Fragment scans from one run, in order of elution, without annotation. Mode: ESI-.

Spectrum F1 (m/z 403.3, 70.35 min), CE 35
357.2 (999), 339.4 (759), 385.4 (274), 240.8 (61), 367.2 (57), 395.2 (50), 359.7 (48), 357.9 (40), 303.2 (40), 289.1 (39), 382.8 (38), 239.0 (38), 261.2 (36), 399.7 (33)

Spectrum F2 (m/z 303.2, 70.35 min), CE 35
285.3 (999), 287.2 (20)

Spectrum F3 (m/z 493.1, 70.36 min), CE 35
456.4 (999), 457.3 (710), 454.3 (474), 455.4 (387), 446.4 (83), 449.2 (69), 447.2 (47), 474.4 (39), 386.2 (24), 476.0 (22), 465.2 (20), 475.1 (18), 409.1 (17), 272.2 (15)

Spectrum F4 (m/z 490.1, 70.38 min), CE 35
454.2 (999), 443.6 (29), 452.2 (23), 445.4 (23), 444.2 (21), 481.8 (12), 455.2 (11), 377.4 (10)

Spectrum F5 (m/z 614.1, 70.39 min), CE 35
577.4 (999), 517.4 (840), 496.6 (839), 596.0 (839), 568.2 (536), 569.6 (475), 518.2 (462), 516.0 (447), 525.8 (440), 474.1 (427), 509.7 (399), 572.0 (365), 461.3 (363), 307.9 (338)

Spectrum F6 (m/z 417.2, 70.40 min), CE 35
371.2 (999), 353.3 (790), 379.3 (267), 399.1 (187), 380.1 (132), 381.4 (129), 335.3 (98), 348.8 (89), 337.8 (77), 345.4 (75), 382.4 (65), 394.5 (46), 355.3 (46), 205.1 (44)

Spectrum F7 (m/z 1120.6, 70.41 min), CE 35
1026.5 (999), 1084.4 (853), 1101.9 (832), 1120.8 (429)

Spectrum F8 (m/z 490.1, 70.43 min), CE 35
454.2 (999), 452.2 (15), 443.8 (15), 407.9 (13), 471.3 (12)

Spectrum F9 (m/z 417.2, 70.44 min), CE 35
353.3 (999), 371.1 (822), 399.2 (302), 381.2 (267), 373.2 (195), 375.0 (145), 379.0 (127), 371.8 (106), 289.0 (105), 383.5 (104), 199.2 (68), 335.5 (67), 331.1 (67), 156.1 (62)

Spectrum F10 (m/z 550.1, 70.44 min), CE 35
456.2 (999), 221.9 (593), 516.3 (306), 203.8 (194), 514.1 (166), 454.2 (115), 527.2 (98), 534.5 (95), 480.0 (70), 506.0 (64), 479.2 (61), 531.9 (61), 465.7 (56), 484.3 (54)

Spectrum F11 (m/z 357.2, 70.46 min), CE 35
339.3 (999), 323.3 (182), 311.0 (118), 341.4 (99), 295.2 (70), 243.1 (63), 312.7 (57), 269.4 (50), 185.2 (46), 215.1 (41), 311.8 (41), 287.0 (40), 329.1 (40), 340.1 (35)

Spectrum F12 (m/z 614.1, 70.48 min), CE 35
577.3 (999), 596.0 (978), 483.2 (798), 265.2 (763), 551.3 (729), 410.4 (691), 567.9 (688), 569.9 (666), 437.4 (631), 525.9 (624), 540.1 (617), 578.3 (567), 550.3 (563), 514.6 (505)

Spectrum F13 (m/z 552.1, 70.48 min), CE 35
456.3 (999), 221.9 (464), 514.3 (160), 516.5 (148), 203.9 (139), 515.8 (88), 535.1 (87), 507.2 (63), 454.3 (62), 479.6 (46), 534.3 (44), 533.7 (37), 506.5 (34), 219.8 (26)

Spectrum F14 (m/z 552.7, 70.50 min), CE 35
456.3 (999), 221.8 (637), 514.3 (272), 457.2 (266), 516.0 (264), 203.8 (166), 534.2 (107), 517.3 (102), 221.1 (102), 484.6 (100), 454.2 (70), 219.8 (62), 223.0 (54), 291.5 (50)

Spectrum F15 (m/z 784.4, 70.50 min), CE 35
454.3 (999), 455.3 (348), 749.5 (338), 739.3 (265), 748.8 (182), 683.1 (161), 656.1 (134), 717.2 (118), 440.5 (99), 771.4 (93), 766.9 (92), 776.5 (72), 617.0 (67), 728.0 (60)

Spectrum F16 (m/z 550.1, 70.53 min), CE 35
454.3 (999), 219.8 (534), 514.1 (289), 201.8 (112), 456.9 (54), 532.5 (51), 476.1 (42), 503.7 (31), 166.8 (30), 496.2 (26), 488.7 (23), 520.2 (22), 506.8 (21), 460.4 (20)

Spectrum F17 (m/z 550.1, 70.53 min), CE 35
456.3 (999), 221.9 (546), 516.1 (239), 514.4 (184), 219.8 (92), 533.5 (81), 505.5 (64), 454.1 (37), 484.0 (35), 203.9 (35), 397.0 (34), 534.5 (33), 503.7 (33), 464.0 (25)

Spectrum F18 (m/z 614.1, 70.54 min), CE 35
597.2 (999), 582.1 (852), 568.2 (748), 570.4 (567), 567.6 (490), 350.5 (475), 596.2 (421), 449.4 (380), 552.0 (351), 549.8 (318), 591.3 (288), 429.4 (232), 499.7 (224), 558.9 (216)

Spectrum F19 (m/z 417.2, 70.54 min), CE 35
353.3 (999), 371.3 (714), 399.2 (446), 335.3 (177), 379.4 (134), 381.1 (111), 400.4 (106), 204.7 (62), 372.8 (59), 285.3 (59), 374.3 (53), 327.8 (49), 277.7 (46), 376.6 (45)

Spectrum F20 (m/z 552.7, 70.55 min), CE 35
456.3 (999), 221.8 (717), 203.8 (241), 516.3 (224), 457.1 (170), 514.5 (95), 513.8 (94), 506.1 (80), 222.9 (79), 507.3 (59), 220.0 (50), 454.1 (49), 535.4 (48), 537.7 (42)

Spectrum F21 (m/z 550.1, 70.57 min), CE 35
454.3 (999), 219.9 (428), 514.4 (284), 201.8 (144), 532.1 (83), 491.3 (24), 505.6 (24), 218.0 (17), 307.2 (17), 257.9 (12), 402.0 (10)

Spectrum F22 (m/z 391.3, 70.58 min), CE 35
345.2 (999), 373.3 (360), 327.4 (127), 355.2 (79), 288.9 (76), 347.2 (64), 371.0 (55), 299.2 (39), 353.3 (36), 311.5 (35), 149.4 (24), 291.4 (17), 375.2 (16), 303.2 (14)

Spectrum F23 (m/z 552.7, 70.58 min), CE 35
456.3 (999), 221.8 (811), 516.0 (367), 203.9 (210), 514.1 (131), 457.2 (96), 534.1 (60), 517.3 (50), 535.2 (46), 548.1 (42), 454.1 (35), 330.3 (34), 219.8 (34), 506.1 (34)

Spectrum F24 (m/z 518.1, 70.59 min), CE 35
482.2 (999), 446.4 (90), 444.2 (66), 477.5 (62), 455.4 (54), 362.6 (48), 499.3 (44), 430.4 (42), 508.7 (37), 500.4 (35), 200.1 (31), 285.0 (28), 367.3 (28), 518.1 (28)

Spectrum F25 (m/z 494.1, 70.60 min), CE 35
456.3 (999), 458.3 (540), 457.3 (273), 455.2 (149), 475.8 (111), 447.4 (60), 450.3 (28), 448.8 (27), 441.4 (25), 413.6 (20), 409.3 (20), 479.6 (17), 293.2 (15), 458.9 (13)

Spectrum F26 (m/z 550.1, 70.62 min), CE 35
454.2 (999), 219.8 (576), 514.3 (220), 202.0 (197), 532.5 (69), 506.1 (61), 531.8 (48), 504.5 (43), 523.0 (41), 512.2 (39), 494.3 (34), 437.1 (33), 493.5 (25), 478.2 (25)

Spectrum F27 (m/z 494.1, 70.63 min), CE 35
456.3 (999), 458.3 (633), 457.2 (536), 455.3 (377), 475.9 (131), 398.0 (107), 447.6 (72), 448.4 (65), 449.3 (34), 477.0 (28), 467.0 (23), 413.5 (17), 179.8 (16), 426.1 (16)

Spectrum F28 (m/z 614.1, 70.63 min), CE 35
585.9 (999), 596.4 (981), 595.6 (862), 568.2 (788), 583.0 (705), 578.5 (466), 546.4 (443), 341.5 (380), 264.0 (342), 570.5 (313), 543.1 (293), 592.8 (284), 528.2 (278), 576.2 (218)

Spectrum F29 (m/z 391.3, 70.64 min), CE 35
345.3 (999), 373.2 (227), 327.3 (117), 329.3 (37), 311.5 (36), 291.3 (36), 333.2 (33), 322.9 (29), 355.6 (25), 374.4 (20), 138.1 (17), 357.5 (17), 237.3 (17), 305.4 (16)

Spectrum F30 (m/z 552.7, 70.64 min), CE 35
456.3 (999), 221.9 (718), 516.3 (204), 514.3 (163), 203.9 (113), 505.9 (95), 534.2 (83), 457.4 (69), 507.3 (62), 381.0 (56), 508.2 (55), 219.8 (49), 454.4 (48), 517.3 (44)

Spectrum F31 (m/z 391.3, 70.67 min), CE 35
345.3 (999), 373.1 (224), 327.3 (119), 373.9 (83), 347.3 (67), 322.7 (62), 346.3 (53), 355.4 (36), 337.2 (33), 364.4 (30), 329.5 (29), 205.3 (26), 281.0 (26), 317.3 (23)

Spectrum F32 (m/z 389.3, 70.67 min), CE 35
371.3 (999), 343.1 (580), 353.2 (134), 345.2 (120), 247.2 (102), 321.0 (100), 325.3 (98), 372.6 (95), 275.3 (89), 261.1 (84), 259.0 (82), 199.2 (79), 289.4 (74), 314.7 (71)

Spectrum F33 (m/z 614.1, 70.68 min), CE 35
500.1 (999), 595.6 (879), 596.4 (716), 568.5 (703), 586.7 (694), 585.4 (599), 542.2 (462), 302.0 (442), 443.2 (414), 541.0 (411), 419.7 (365), 463.5 (339), 429.3 (334), 516.1 (310)

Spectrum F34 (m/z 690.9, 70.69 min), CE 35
672.0 (999), 640.7 (530), 676.6 (497), 470.1 (411), 630.8 (334), 690.7 (307), 576.9 (243), 372.0 (218), 647.4 (213), 645.0 (184), 456.7 (158), 598.9 (147), 420.5 (114), 393.0 (111)

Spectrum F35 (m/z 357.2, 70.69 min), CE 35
339.2 (999), 341.4 (170), 313.2 (134), 311.1 (125), 323.3 (105), 315.1 (65), 285.3 (64), 299.4 (50), 259.2 (43), 243.2 (41), 321.2 (38), 269.3 (38), 271.3 (36), 312.3 (36)

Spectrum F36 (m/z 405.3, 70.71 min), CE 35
389.3 (999), 361.3 (485), 343.4 (402), 311.0 (236), 311.9 (89), 360.6 (74), 329.4 (43), 391.2 (41), 325.4 (34), 248.8 (28), 339.3 (27), 363.0 (26), 327.4 (23), 365.1 (20)

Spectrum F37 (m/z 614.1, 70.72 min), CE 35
595.8 (999), 568.2 (991), 568.9 (317), 593.2 (294), 240.7 (262), 614.3 (242), 540.9 (199), 492.3 (187), 599.2 (185), 486.1 (172), 483.5 (168), 576.4 (139), 594.5 (119), 566.7 (107)

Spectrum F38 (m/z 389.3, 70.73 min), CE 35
371.3 (999), 343.2 (986), 325.3 (163), 372.5 (112), 353.2 (110), 373.5 (97), 289.2 (85), 345.1 (84), 317.1 (82), 374.1 (65), 299.4 (51), 190.9 (49), 293.2 (47), 275.0 (45)

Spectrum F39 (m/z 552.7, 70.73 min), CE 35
221.9 (999), 456.2 (868), 516.6 (295), 507.2 (155), 203.7 (151), 514.4 (149), 457.3 (125), 515.6 (125), 479.0 (98), 535.9 (91), 534.9 (88), 221.0 (87), 454.2 (78), 489.5 (74)

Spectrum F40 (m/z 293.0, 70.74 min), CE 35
275.2 (999), 242.9 (870), 274.2 (807), 247.1 (314), 245.0 (247), 248.8 (233), 143.1 (183), 249.4 (151), 211.2 (150), 264.8 (102), 164.2 (101), 223.6 (78), 225.4 (71), 137.0 (65)

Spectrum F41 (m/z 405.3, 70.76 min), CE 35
389.3 (999), 343.4 (328), 311.0 (309), 361.2 (290), 329.4 (110), 312.0 (55), 293.0 (43), 363.1 (42), 386.5 (40), 371.3 (33), 325.1 (17), 295.0 (16), 370.6 (16), 215.3 (15)

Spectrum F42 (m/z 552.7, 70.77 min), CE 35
456.3 (999), 221.9 (651), 534.4 (159), 514.4 (153), 203.9 (148), 506.4 (138), 516.1 (125), 457.2 (106), 219.9 (81), 507.4 (67), 552.9 (66), 517.2 (59), 493.2 (47), 464.1 (47)

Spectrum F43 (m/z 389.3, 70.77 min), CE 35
371.4 (999), 343.2 (689), 275.2 (146), 353.1 (134), 372.5 (134), 360.9 (96), 345.2 (85), 321.4 (74), 303.2 (66), 344.1 (65), 325.2 (62), 329.3 (58), 239.3 (55), 271.1 (51)

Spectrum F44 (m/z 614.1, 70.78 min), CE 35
568.2 (999), 592.8 (769), 582.3 (529), 526.5 (429), 604.4 (405), 569.4 (361), 595.8 (325), 364.4 (288), 514.4 (284), 350.8 (253), 554.3 (252), 445.2 (246), 570.7 (233), 598.6 (186)

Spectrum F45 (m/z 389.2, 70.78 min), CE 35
371.3 (999), 343.2 (736), 345.0 (284), 372.3 (227), 360.9 (125), 233.2 (118), 373.3 (93), 325.2 (86), 353.3 (78), 247.4 (78), 285.1 (77), 289.3 (70), 219.3 (64), 227.1 (63)

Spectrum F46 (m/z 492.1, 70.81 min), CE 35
456.3 (999), 454.2 (435), 455.2 (215), 445.4 (119), 446.4 (43), 473.4 (20), 462.6 (16), 201.9 (15), 218.9 (14), 474.1 (14), 448.1 (13), 409.5 (12), 482.7 (12), 468.7 (10)

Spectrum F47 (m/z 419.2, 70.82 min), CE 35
373.3 (999), 355.2 (621), 401.1 (238), 375.2 (145), 410.3 (118), 376.3 (96), 337.5 (81), 313.5 (64), 413.4 (44), 164.9 (40), 150.9 (37), 370.2 (36), 305.2 (35), 364.8 (35)

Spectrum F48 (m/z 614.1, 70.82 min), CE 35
567.8 (999), 597.3 (996), 568.5 (788), 447.2 (482), 518.4 (412), 569.5 (370), 455.6 (349), 606.0 (323), 254.0 (293), 413.9 (278), 578.3 (239), 576.0 (210), 531.8 (161), 595.6 (139)

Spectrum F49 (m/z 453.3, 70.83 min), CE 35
407.4 (999), 200.8 (96), 435.1 (94), 417.2 (36), 415.4 (21), 435.8 (19), 439.4 (17), 367.0 (12), 202.1 (11)

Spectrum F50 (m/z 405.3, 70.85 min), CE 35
359.2 (999), 341.3 (287), 387.3 (78), 315.3 (17), 313.4 (15), 151.0 (11)

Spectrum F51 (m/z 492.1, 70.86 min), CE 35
456.2 (999), 454.3 (537), 455.3 (380), 445.2 (64), 446.3 (48)

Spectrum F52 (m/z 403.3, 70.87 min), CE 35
357.2 (999), 339.3 (811), 385.0 (321), 359.1 (153), 385.6 (100), 367.0 (63), 359.9 (51), 331.1 (47), 341.1 (39), 393.8 (39), 387.7 (34), 386.2 (34), 368.2 (29), 369.3 (26)

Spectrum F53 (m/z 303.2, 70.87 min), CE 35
285.2 (999), 287.3 (24), 257.0 (14), 259.4 (12)

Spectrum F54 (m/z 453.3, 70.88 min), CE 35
407.4 (999), 435.1 (108), 201.0 (55), 444.1 (46), 424.7 (36), 340.7 (27), 410.0 (24), 394.9 (19), 409.0 (19), 415.3 (18), 435.8 (17), 255.2 (16), 363.0 (16), 353.0 (15)

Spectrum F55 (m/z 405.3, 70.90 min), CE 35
359.3 (999), 341.3 (235), 387.2 (53), 361.7 (16), 387.9 (15)

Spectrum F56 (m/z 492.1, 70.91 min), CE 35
456.3 (999), 454.2 (438), 455.3 (295), 445.4 (110), 474.2 (37), 446.4 (35), 407.1 (13), 201.0 (13), 483.4 (12)

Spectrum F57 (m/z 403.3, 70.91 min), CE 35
357.2 (999), 339.2 (608), 385.2 (273), 359.2 (71), 374.8 (59), 383.3 (57), 299.2 (55), 358.4 (54), 387.2 (50), 275.3 (44), 191.1 (40), 172.8 (38), 231.1 (35), 307.0 (31)

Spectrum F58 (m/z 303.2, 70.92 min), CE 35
285.3 (999), 287.3 (30), 259.3 (19), 222.9 (10)

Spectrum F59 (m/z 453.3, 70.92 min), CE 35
407.3 (999), 435.0 (86), 408.1 (34), 430.1 (33), 409.2 (29), 201.0 (27), 423.2 (18), 445.2 (18), 366.3 (17), 364.1 (16), 379.0 (13), 216.0 (12), 417.5 (11), 415.5 (11)

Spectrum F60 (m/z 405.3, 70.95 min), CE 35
359.2 (999), 341.3 (198), 387.3 (72), 361.1 (31), 360.0 (22), 377.2 (19), 399.2 (15), 310.2 (12)

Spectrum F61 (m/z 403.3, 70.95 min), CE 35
339.4 (999), 357.1 (733), 385.0 (371), 359.0 (145), 393.8 (137), 365.1 (102), 386.8 (89), 333.5 (67), 334.9 (47), 403.6 (46), 367.4 (41), 309.4 (41), 357.9 (40), 374.4 (33)

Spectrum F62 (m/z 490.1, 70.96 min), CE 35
454.2 (999), 443.3 (31), 452.4 (21), 444.3 (20), 446.3 (14), 401.7 (13), 471.3 (12)

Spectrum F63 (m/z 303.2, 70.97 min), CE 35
285.2 (999), 287.1 (30)

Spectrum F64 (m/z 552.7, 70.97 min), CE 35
456.3 (999), 222.0 (450), 457.2 (207), 203.7 (165), 507.1 (152), 219.9 (133), 508.8 (106), 516.3 (97), 506.1 (90), 513.9 (90), 514.8 (79), 408.1 (75), 534.0 (57), 460.0 (55)

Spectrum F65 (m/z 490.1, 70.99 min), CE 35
454.2 (999), 444.5 (32), 452.3 (24), 473.2 (14), 471.5 (11)

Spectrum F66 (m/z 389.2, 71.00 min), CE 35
371.2 (999), 343.1 (245), 353.0 (86), 261.1 (68), 293.0 (59), 372.1 (56), 149.2 (56), 289.0 (53), 275.0 (47), 344.3 (46), 357.4 (46), 325.6 (44), 171.1 (43), 287.0 (40)

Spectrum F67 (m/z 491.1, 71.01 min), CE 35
454.2 (999), 455.3 (675), 445.5 (151), 444.3 (45), 452.2 (33), 456.2 (33), 473.1 (30), 422.9 (14), 283.6 (12), 428.4 (11)

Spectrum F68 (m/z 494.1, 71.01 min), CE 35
456.3 (999), 458.2 (936), 457.2 (737), 455.2 (238), 475.7 (163), 447.8 (97), 467.6 (33), 245.0 (29), 477.3 (25), 476.4 (21), 479.3 (21), 403.8 (19), 302.1 (16), 466.5 (14)

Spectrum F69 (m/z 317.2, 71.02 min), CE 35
299.3 (999), 270.9 (27), 301.3 (25), 237.1 (17)

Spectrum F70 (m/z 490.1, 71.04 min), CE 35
454.3 (999), 444.3 (24), 472.5 (23), 452.3 (22)

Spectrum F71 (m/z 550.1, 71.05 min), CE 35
456.3 (999), 516.1 (477), 221.8 (444), 534.3 (110), 203.9 (104), 506.1 (78), 220.9 (58), 533.4 (46), 507.3 (41), 514.2 (36), 509.7 (36), 357.9 (26), 535.7 (25), 454.0 (25)

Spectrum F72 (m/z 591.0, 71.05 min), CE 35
572.6 (999), 481.1 (923), 509.1 (504), 545.2 (359), 529.1 (229), 494.3 (157), 544.3 (156), 209.3 (122), 369.4 (118), 519.3 (117), 573.4 (103), 447.7 (90), 547.0 (85), 356.5 (82)

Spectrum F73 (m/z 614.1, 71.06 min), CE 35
596.4 (999), 595.7 (761), 545.2 (731), 578.4 (407), 591.8 (320), 395.2 (305), 263.8 (304), 590.4 (284), 568.5 (254), 586.3 (239), 303.2 (213), 597.5 (195), 373.1 (163), 593.9 (158)

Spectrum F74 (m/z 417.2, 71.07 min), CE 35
353.3 (999), 371.1 (719), 399.2 (463), 381.3 (153), 335.4 (80), 290.1 (77), 337.6 (76), 401.3 (71), 373.2 (53), 349.9 (53), 374.5 (51), 355.2 (47), 359.2 (46), 327.5 (43)

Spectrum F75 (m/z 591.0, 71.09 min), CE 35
481.1 (999), 572.9 (460), 509.1 (339), 545.3 (236), 529.2 (201), 544.3 (128), 461.6 (96), 581.7 (91), 547.3 (70), 393.0 (65), 575.5 (59), 343.1 (58), 487.2 (57), 339.5 (45)

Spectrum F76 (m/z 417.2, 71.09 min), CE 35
353.4 (999), 371.2 (735), 399.2 (505), 405.1 (178), 401.4 (133), 373.7 (80), 407.3 (70), 400.2 (68), 371.9 (64), 413.4 (58), 379.2 (49), 342.9 (46), 372.9 (43), 355.2 (37)

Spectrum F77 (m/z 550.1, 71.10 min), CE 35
456.3 (999), 221.8 (661), 514.2 (311), 203.8 (217), 516.3 (216), 533.4 (122), 220.0 (66), 454.4 (54), 506.3 (39), 505.2 (33), 487.5 (29), 507.0 (26), 450.9 (25), 479.5 (23)

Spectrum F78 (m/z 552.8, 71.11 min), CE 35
456.3 (999), 221.7 (750), 457.2 (275), 516.1 (203), 534.3 (154), 514.3 (146), 219.9 (143), 203.8 (123), 553.0 (97), 455.6 (81), 515.3 (77), 506.3 (64), 509.1 (50), 507.4 (41)

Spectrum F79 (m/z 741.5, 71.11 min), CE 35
505.3 (999), 673.1 (182), 325.2 (162), 723.9 (160), 723.2 (115), 694.9 (111), 413.4 (107), 277.3 (91), 418.3 (84), 741.6 (83), 615.4 (60), 557.2 (56), 608.9 (54), 485.0 (52)

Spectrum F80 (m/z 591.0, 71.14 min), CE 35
481.0 (999), 509.3 (322), 573.0 (255), 545.1 (203), 487.1 (133), 528.9 (83), 574.0 (82), 552.8 (70), 471.2 (45), 523.0 (44), 447.5 (40), 543.4 (35), 555.4 (34), 436.4 (33)

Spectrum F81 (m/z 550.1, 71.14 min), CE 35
454.2 (999), 219.9 (709), 514.2 (390), 201.9 (139), 506.0 (70), 532.5 (68), 531.4 (36), 460.1 (23), 503.5 (20), 232.1 (19), 482.1 (19), 353.0 (15), 406.1 (15), 521.7 (15)

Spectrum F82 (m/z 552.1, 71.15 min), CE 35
456.4 (999), 221.9 (861), 455.7 (285), 203.7 (210), 516.4 (167), 514.1 (151), 454.1 (118), 534.3 (107), 389.3 (101), 219.7 (72), 508.6 (65), 167.0 (60), 505.9 (52), 507.3 (49)

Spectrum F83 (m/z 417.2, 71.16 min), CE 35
353.3 (999), 371.1 (630), 335.3 (176), 399.3 (144), 373.5 (128), 277.5 (104), 355.2 (98), 381.3 (84), 349.1 (81), 411.3 (70), 374.7 (67), 407.9 (67), 329.6 (64), 359.2 (59)

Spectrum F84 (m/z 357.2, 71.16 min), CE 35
339.3 (999), 341.3 (91), 285.3 (73), 323.3 (69), 311.0 (65), 321.2 (44), 313.3 (34), 295.0 (32), 257.2 (23), 271.3 (20), 215.2 (20), 315.4 (19), 187.1 (19), 340.0 (19)

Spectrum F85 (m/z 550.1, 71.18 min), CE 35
454.2 (999), 219.8 (724), 514.2 (341), 201.9 (171), 512.7 (48), 506.4 (48), 499.1 (29), 400.3 (27), 524.1 (21), 476.2 (20), 477.8 (18), 465.0 (18), 504.9 (16), 504.1 (16)

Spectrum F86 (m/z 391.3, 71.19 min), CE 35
345.4 (999), 344.8 (308), 327.4 (186), 373.4 (185), 337.3 (84), 331.2 (65), 305.0 (42), 355.2 (42), 191.3 (37), 333.9 (37), 306.9 (33), 305.9 (24), 346.7 (23), 301.1 (21)

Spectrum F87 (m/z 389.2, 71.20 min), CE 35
371.3 (999), 343.1 (266), 353.5 (240), 372.4 (173), 373.4 (134), 289.1 (104), 345.2 (98), 217.4 (77), 355.2 (73), 247.3 (70), 227.0 (58), 233.2 (56), 275.2 (56), 219.3 (48)

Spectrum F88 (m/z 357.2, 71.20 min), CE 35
339.2 (999), 313.1 (134), 341.3 (131), 323.2 (102), 243.2 (78), 311.3 (54), 257.2 (50), 229.2 (49), 271.3 (48), 285.3 (46), 321.2 (44), 297.1 (42), 299.2 (38), 273.4 (37)

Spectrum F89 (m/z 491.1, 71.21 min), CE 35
454.2 (999), 455.2 (414), 445.4 (58), 444.5 (31), 452.2 (22), 446.6 (19), 459.1 (19), 341.2 (12), 472.9 (12), 417.5 (10)

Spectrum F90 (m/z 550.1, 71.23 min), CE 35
454.2 (999), 219.8 (658), 514.4 (289), 201.8 (224), 504.1 (100), 512.1 (72), 465.8 (50), 506.3 (39), 513.5 (29), 477.0 (28), 166.9 (28), 230.4 (22), 413.1 (21), 532.4 (21)

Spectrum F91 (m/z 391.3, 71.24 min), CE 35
345.3 (999), 327.3 (250), 373.3 (210), 337.3 (72), 355.2 (71), 329.1 (42), 361.0 (40), 348.2 (40), 375.7 (37), 251.5 (32), 323.0 (31), 306.8 (29), 374.0 (28), 276.1 (25)

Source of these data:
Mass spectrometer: LTQ-FT (Thermo Fisher Scientific)
Run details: blank injection
Study: LC-MS analysis of parsley
